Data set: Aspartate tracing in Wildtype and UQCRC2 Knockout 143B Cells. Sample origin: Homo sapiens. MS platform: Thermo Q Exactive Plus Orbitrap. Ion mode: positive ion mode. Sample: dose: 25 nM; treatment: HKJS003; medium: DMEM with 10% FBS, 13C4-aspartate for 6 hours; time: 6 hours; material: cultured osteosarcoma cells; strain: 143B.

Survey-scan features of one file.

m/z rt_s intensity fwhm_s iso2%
74.097 4 1.9e7 6 -
74.097 7 1.7e7 12 -
144.982 7 1.0e6 7 -
155.154 10 4.9e6 7 -
213.138 10 5.1e5 9 -
74.097 13 1.5e7 6 -
88.076 13 4.9e6 9 -
144.982 15 3.4e6 10 45
98.984 15 1.6e6 86 -
171.149 25 6.8e6 18 -
171.113 28 1.5e6 10 -
74.097 31 1.2e7 6 -
74.097 35 1.2e7 25 -
102.128 48 4.9e5 57 -
88.076 50 5.9e6 25 -
171.113 50 1.4e6 13 -
171.149 51 7.0e6 10 -
155.154 51 4.8e6 9 -
104.107 53 2.2e6 15 -
86.097 53 1.4e6 23 -
139.123 53 1.2e6 42 -
74.097 57 9.4e6 20 -
88.076 61 5.9e6 15 -
171.113 63 1.4e6 10 -
171.149 70 7.4e6 23 -
155.154 70 3.1e6 39 -
144.982 72 3.2e6 7 46
171.113 73 1.4e6 12 -
88.076 74 6.1e6 42 -
171.113 79 1.4e6 58 -
130.159 80 9.0e6 45 -
904.589 83 4.6e5 7 25
520.354 83 3.1e5 7 -
385.273 83 2.6e5 7 -
577.518 83 2.6e5 9 -
532.354 85 8.7e5 7 -
627.534 85 5.5e5 9 -
538.519 85 3.3e5 9 -
838.558 85 2.8e5 9 -
391.284 86 9.9e5 9 -
436.341 86 9.0e5 9 -
830.568 86 8.1e5 9 -
854.568 86 6.0e5 9 -
856.583 86 5.9e5 10 -
663.453 86 5.4e5 9 -
750.542 86 3.9e5 14 -
708.510 86 3.9e5 9 -
858.598 86 3.5e5 10 -
794.566 86 3.1e5 16 -
748.526 86 3.0e5 12 -
504.323 86 2.8e5 7 -
806.568 88 3.1e6 12 -
832.583 88 2.0e6 12 -
780.553 88 9.5e5 12 -
704.523 88 5.7e5 13 -
766.536 88 5.1e5 13 -
724.527 88 3.9e5 13 -
804.552 88 3.5e5 10 -
754.537 88 3.0e5 10 -
808.583 89 4.8e6 14 -
782.568 89 4.2e6 14 -
792.588 89 1.0e6 16 -
730.537 89 7.7e5 14 -
752.557 89 4.0e5 17 23
792.552 89 3.3e5 12 -
732.553 90 7.4e6 16 -
758.568 90 6.3e6 16 -
784.583 90 4.0e6 16 -
810.598 90 3.6e6 17 -
768.588 90 2.1e6 17 -
834.598 90 1.8e6 16 -
794.603 90 1.5e6 17 -
836.614 90 1.1e6 17 -
756.552 90 9.4e5 13 -
768.552 90 8.4e5 17 28
766.573 90 6.8e5 16 -
157.079 90 6.7e5 10 -
744.552 90 6.3e5 16 -
718.537 90 4.9e5 17 -
81.394 90 3.6e5 14 -
701.558 90 3.3e5 14 -
84.285 90 3.2e5 14 -
796.582 90 3.0e5 16 -
818.603 90 3.0e5 14 -
706.537 92 3.0e6 17 12
84.509 92 1.0e6 9 -
772.583 92 8.5e5 19 -
376.259 92 7.3e5 20 -
720.552 92 4.5e5 20 16
820.619 92 4.3e5 19 -
421.317 92 3.2e5 22 -
718.573 93 1.2e6 22 -
796.619 93 1.1e6 23 -
760.584 95 2.1e7 22 13
786.599 95 8.5e6 20 29
703.574 95 3.3e6 22 21
746.568 95 1.7e6 20 20
184.073 95 1.1e6 23 -
744.589 95 1.0e6 22 -
812.612 95 1.0e6 20 -
393.285 95 6.9e5 23 -
692.558 95 5.8e5 22 12
293.190 95 4.9e5 20 -
87.399 95 4.0e5 20 -
734.568 96 3.9e6 22 13
774.598 96 7.6e5 23 13
84.620 96 5.0e5 19 -
746.604 98 3.0e6 26 14
720.588 98 1.1e6 27 -
838.629 98 4.8e5 22 -
822.635 98 4.0e5 20 -
797.623 99 5.8e5 22 14
772.619 99 5.5e5 25 -
814.629 99 4.3e5 26 -
84.507 99 2.6e5 12 -
304.175 101 3.0e5 16 -
416.227 101 2.5e5 14 -
760.611 101 2.5e5 13 -
316.211 102 8.0e5 17 -
721.592 103 4.5e5 27 -
774.634 103 2.7e5 39 -
88.076 105 4.8e6 7 -
98.984 108 2.4e6 76 -
113.060 108 7.0e5 23 -
300.216 109 3.0e5 13 -
496.339 109 2.7e5 33 -
813.682 111 6.1e5 44 29
228.195 111 2.9e5 23 -
174.131 111 2.8e5 12 -
74.097 114 6.7e6 10 -
123.080 114 4.0e5 25 -
380.163 115 4.5e6 10 4
160.042 115 3.1e6 10 4
335.105 115 1.7e6 10 4
176.070 115 1.5e6 12 -
114.037 115 3.5e5 10 -
185.110 117 4.5e5 7 -
157.079 117 4.5e5 6 -
360.201 119 2.8e5 12 -
144.982 121 2.9e6 12 -
309.126 121 2.8e5 10 -
226.180 122 9.3e5 10 -
244.190 122 4.6e5 12 -
74.097 124 6.6e6 28 -
344.227 124 2.6e5 12 -
283.175 128 3.2e5 12 -
302.196 133 3.6e6 6 -
239.148 133 1.1e6 9 -
402.212 135 2.5e5 7 -
88.076 137 5.9e6 25 -
114.091 137 2.0e6 15 -
171.113 141 1.7e6 9 -
83.061 147 2.1e6 16 -
88.076 150 6.5e6 32 -
100.112 150 1.3e6 83 -
155.154 153 3.5e6 26 -
144.982 154 3.2e6 7 46
157.079 154 4.8e5 13 -
171.149 157 7.4e6 47 -
79.022 166 2.4e6 4 -
298.096 166 1.2e6 22 -
136.062 166 2.5e5 32 -
203.183 168 6.1e5 22 -
243.185 169 1.4e6 12 -
183.185 169 9.0e5 17 -
216.157 169 9.0e5 10 -
229.170 169 5.2e5 12 -
213.138 169 3.3e5 10 -
202.180 172 5.1e6 23 -
215.154 173 5.9e6 16 -
104.107 173 2.1e6 16 -
279.093 173 9.9e5 42 -
185.111 173 6.4e5 10 -
133.076 173 4.8e5 10 -
79.022 176 4.7e7 4 -
355.011 178 3.8e5 19 55
80.021 179 5.4e5 17 -
79.022 181 6.6e7 12 5
123.055 184 3.6e6 356 -
79.024 184 4.7e5 12 -
155.154 186 3.8e6 7 -
74.097 188 5.6e6 7 -
167.093 188 1.2e6 19 -
79.022 189 4.2e7 15 -
88.022 191 5.5e5 31 -
98.984 192 1.6e6 13 -
171.149 194 7.7e6 38 -
171.113 194 1.5e6 25 -
146.980 195 8.0e5 19 -
243.185 198 9.6e5 15 -
133.076 198 3.0e5 20 -
100.112 202 1.3e6 44 -
88.076 204 6.3e6 10 -
74.097 204 6.1e6 26 -
171.113 204 1.4e6 13 -
148.042 204 2.8e5 25 -
170.081 211 1.5e6 6 -
98.984 214 1.5e6 7 -
86.097 217 1.2e6 39 -
216.157 217 6.9e5 7 -
